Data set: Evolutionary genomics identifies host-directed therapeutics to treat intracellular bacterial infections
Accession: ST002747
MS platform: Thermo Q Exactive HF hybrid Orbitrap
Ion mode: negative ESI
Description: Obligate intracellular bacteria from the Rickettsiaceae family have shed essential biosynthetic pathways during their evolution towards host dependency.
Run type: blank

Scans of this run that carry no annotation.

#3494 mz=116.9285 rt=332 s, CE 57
strong (>30%): 99.926 116.928
medium (5-30%): 73.030

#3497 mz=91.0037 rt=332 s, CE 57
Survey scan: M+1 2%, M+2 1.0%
strong (>30%): 56.625 57.269 59.169 76.681

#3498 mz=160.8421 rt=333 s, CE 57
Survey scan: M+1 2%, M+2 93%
strong (>30%): 160.842
weak (<5%): 116.929

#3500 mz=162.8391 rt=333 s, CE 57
strong (>30%): 162.839
weak (<5%): 92.996 104.980 118.992

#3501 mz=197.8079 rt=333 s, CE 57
strong (>30%): 160.842 162.839 197.808
medium (5-30%): 61.988 103.921 141.913 153.899
weak (<5%): 123.902

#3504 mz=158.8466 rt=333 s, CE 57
strong (>30%): 158.847
medium (5-30%): 62.330 68.002 73.233 92.777 102.767 115.943

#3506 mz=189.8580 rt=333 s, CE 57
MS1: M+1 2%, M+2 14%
strong (>30%): 61.988 143.865 161.876
medium (5-30%): 189.858

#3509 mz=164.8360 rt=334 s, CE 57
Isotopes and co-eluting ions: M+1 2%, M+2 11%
strong (>30%): 164.836
weak (<5%): 95.965 97.008

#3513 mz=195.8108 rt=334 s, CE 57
strong (>30%): 160.842 195.811

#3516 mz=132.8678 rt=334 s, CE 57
strong (>30%): 132.868
weak (<5%): 82.073 87.020 89.973 104.908

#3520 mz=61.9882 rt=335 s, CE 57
strong (>30%): 61.988

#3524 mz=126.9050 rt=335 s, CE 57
strong (>30%): 126.905
weak (<5%): 52.710 53.294 68.749 73.480 104.907

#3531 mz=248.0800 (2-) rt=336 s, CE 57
strong (>30%): 79.957 184.002 248.080
medium (5-30%): 184.503 287.039
weak (<5%): 93.931 140.067 176.994 191.010 200.500 220.363 223.424

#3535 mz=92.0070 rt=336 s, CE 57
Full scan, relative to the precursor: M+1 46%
strong (>30%): 54.499 69.565 80.423 80.805 83.991 86.699 89.707

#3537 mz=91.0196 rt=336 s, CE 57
strong (>30%): 54.207 73.701 74.455 80.230

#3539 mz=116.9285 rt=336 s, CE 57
strong (>30%): 99.926 116.928
medium (5-30%): 73.030

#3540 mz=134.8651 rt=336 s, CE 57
strong (>30%): 134.865
weak (<5%): 62.268 64.019 70.240 74.000 113.737

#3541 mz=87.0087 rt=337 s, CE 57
strong (>30%): 56.310 87.009

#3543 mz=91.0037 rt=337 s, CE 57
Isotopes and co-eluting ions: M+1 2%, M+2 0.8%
strong (>30%): 57.152 71.623

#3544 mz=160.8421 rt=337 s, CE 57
strong (>30%): 160.842
weak (<5%): 116.928

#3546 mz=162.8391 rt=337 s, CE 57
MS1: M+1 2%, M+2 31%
strong (>30%): 162.839
weak (<5%): 92.996 118.992 142.993

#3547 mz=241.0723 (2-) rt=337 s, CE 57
strong (>30%): 79.957 150.915 184.001 241.072
medium (5-30%): 61.958 121.101 150.886 166.910 168.926 171.987 184.503 194.904 212.917 257.197

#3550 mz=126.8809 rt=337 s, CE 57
strong (>30%): 126.883
medium (5-30%): 80.920

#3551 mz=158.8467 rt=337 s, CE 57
strong (>30%): 158.847
medium (5-30%): 58.550 68.996 75.797

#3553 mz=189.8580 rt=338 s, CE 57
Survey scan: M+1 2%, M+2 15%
strong (>30%): 61.988 143.865 161.876
medium (5-30%): 189.858

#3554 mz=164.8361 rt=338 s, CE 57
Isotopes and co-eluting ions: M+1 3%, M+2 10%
strong (>30%): 164.836
weak (<5%): 55.535 56.182 57.715 58.399 65.034 65.367 74.170 80.823 95.982

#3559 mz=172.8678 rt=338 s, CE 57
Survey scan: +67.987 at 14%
strong (>30%): 128.878
medium (5-30%): 104.995 154.947
weak (<5%): 127.870

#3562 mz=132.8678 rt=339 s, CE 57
strong (>30%): 132.868
weak (<5%): 59.803 66.898 71.669 76.512 126.010

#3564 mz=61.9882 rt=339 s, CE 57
strong (>30%): 61.988

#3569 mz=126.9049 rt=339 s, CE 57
strong (>30%): 126.905
weak (<5%): 50.831 51.319 57.478 67.757 85.131 90.921 100.268

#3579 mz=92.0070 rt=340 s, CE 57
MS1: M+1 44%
strong (>30%): 83.985

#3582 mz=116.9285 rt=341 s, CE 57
strong (>30%): 99.926 116.928
medium (5-30%): 73.030
weak (<5%): 96.025

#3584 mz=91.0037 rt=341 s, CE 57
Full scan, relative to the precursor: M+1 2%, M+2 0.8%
strong (>30%): 58.026

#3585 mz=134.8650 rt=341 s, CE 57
strong (>30%): 134.865
weak (<5%): 80.654 82.364 94.423

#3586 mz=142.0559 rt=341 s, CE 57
strong (>30%): 69.403 74.119 80.749 83.985 104.905

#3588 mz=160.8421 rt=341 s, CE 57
strong (>30%): 160.842
weak (<5%): 116.928

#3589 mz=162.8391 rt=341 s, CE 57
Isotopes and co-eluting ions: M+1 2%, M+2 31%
strong (>30%): 162.839
weak (<5%): 92.996 118.992 142.993

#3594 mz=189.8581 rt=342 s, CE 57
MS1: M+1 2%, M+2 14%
strong (>30%): 61.988 143.865 161.876
medium (5-30%): 189.858

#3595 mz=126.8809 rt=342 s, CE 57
strong (>30%): 126.882
medium (5-30%): 75.984

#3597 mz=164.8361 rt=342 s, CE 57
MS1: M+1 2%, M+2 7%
strong (>30%): 164.836
weak (<5%): 51.838 62.426 79.127 134.142

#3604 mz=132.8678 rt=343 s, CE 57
strong (>30%): 132.868
weak (<5%): 63.036 92.888 106.106

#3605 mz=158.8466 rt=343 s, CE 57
strong (>30%): 158.847
medium (5-30%): 71.960 88.081 119.858

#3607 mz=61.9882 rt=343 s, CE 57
strong (>30%): 61.988

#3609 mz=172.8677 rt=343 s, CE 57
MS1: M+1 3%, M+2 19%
strong (>30%): 128.878

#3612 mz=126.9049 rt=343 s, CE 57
strong (>30%): 126.905
weak (<5%): 53.526 66.735 109.765

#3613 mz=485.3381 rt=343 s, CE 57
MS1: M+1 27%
strong (>30%): 78.959 288.292 485.338
medium (5-30%): 140.012 196.038

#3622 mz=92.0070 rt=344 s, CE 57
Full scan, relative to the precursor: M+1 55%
strong (>30%): 59.431 84.896

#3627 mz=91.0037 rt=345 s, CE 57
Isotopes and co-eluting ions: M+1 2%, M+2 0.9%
strong (>30%): 60.074 66.661

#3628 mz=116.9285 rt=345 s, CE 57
strong (>30%): 99.926 116.928
medium (5-30%): 73.029

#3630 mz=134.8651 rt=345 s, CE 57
strong (>30%): 134.865
weak (<5%): 57.313 58.106 78.514 87.638 101.613 132.859

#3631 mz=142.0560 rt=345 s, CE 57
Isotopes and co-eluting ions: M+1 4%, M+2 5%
strong (>30%): 63.963 77.977 99.007

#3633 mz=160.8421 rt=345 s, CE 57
strong (>30%): 160.842
weak (<5%): 116.929

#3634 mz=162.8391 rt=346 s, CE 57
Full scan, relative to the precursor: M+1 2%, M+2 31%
strong (>30%): 162.839
weak (<5%): 118.993

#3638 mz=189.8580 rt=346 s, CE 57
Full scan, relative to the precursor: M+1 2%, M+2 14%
strong (>30%): 61.988 143.865 161.876
medium (5-30%): 189.858

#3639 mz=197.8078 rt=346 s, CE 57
strong (>30%): 61.988 160.842 162.839 197.808
medium (5-30%): 103.920 141.912 153.901
weak (<5%): 171.875

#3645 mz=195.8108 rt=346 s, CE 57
strong (>30%): 160.842 195.811

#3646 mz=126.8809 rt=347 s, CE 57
strong (>30%): 126.882
medium (5-30%): 77.251 93.574

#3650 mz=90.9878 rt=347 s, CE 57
strong (>30%): 50.023 50.026 67.952 88.029

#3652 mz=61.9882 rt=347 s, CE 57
strong (>30%): 61.988

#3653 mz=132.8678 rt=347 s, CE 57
strong (>30%): 132.868
weak (<5%): 68.037 93.983
